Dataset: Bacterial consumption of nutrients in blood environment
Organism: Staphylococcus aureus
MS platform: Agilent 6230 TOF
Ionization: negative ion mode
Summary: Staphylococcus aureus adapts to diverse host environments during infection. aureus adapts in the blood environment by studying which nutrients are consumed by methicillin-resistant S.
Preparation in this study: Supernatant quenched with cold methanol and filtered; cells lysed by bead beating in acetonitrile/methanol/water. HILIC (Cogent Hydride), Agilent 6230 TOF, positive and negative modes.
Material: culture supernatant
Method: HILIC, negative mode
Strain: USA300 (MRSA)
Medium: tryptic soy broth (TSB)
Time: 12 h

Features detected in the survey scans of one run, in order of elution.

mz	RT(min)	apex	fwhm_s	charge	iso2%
623.393	5.23	5.9e3	46	-	-
295.051	5.25	1.9e4	5	-	-
363.038	5.25	1.3e4	5	-	-
725.374	5.25	8.6e3	45	-	-
386.054	5.25	6.8e3	4	-	-
1037.999	5.25	6.5e3	30	-	-
1032.357	5.27	1.3e4	7	1	-
525.230	5.27	1.1e4	5	1	-
1134.336	5.27	1.1e4	8	2	-
1168.332	5.27	7.8e3	8	-	-
431.026	5.27	7.0e3	4	-	-
593.217	5.27	6.8e3	4	-	-
794.401	5.28	1.5e4	7	-	-
964.369	5.28	1.4e4	7	-	-
896.381	5.28	1.4e4	7	-	-
998.363	5.28	1.2e4	7	-	-
692.422	5.28	1.2e4	5	-	-
459.094	5.28	1.1e4	4	-	-
1066.351	5.28	1.1e4	7	2	-
1100.345	5.28	1.1e4	7	1	-
658.427	5.28	1.0e4	6	-	-
1101.888	5.28	9.1e3	4	-	-
1169.875	5.28	7.5e3	5	-	-
930.871	5.28	6.7e3	8	-	-
998.865	5.28	6.4e3	4	-	-
829.941	5.28	6.1e3	5	-	-
828.898	5.28	5.7e3	6	-	-
613.206	5.28	5.2e3	6	-	-
908.322	5.28	5.1e3	8	1	-
591.983	5.30	4.0e4	5	-	-
116.071	5.30	3.5e4	6	-	-
659.970	5.30	3.3e4	5	1	-
727.957	5.30	3.3e4	5	-	-
523.995	5.30	3.3e4	5	-	-
795.945	5.30	2.8e4	5	1	-
863.932	5.30	2.3e4	5	1	-
931.920	5.30	1.9e4	5	1	-
999.906	5.30	1.8e4	5	-	-
255.131	5.30	1.5e4	5	-	-
828.395	5.30	1.4e4	7	-	-
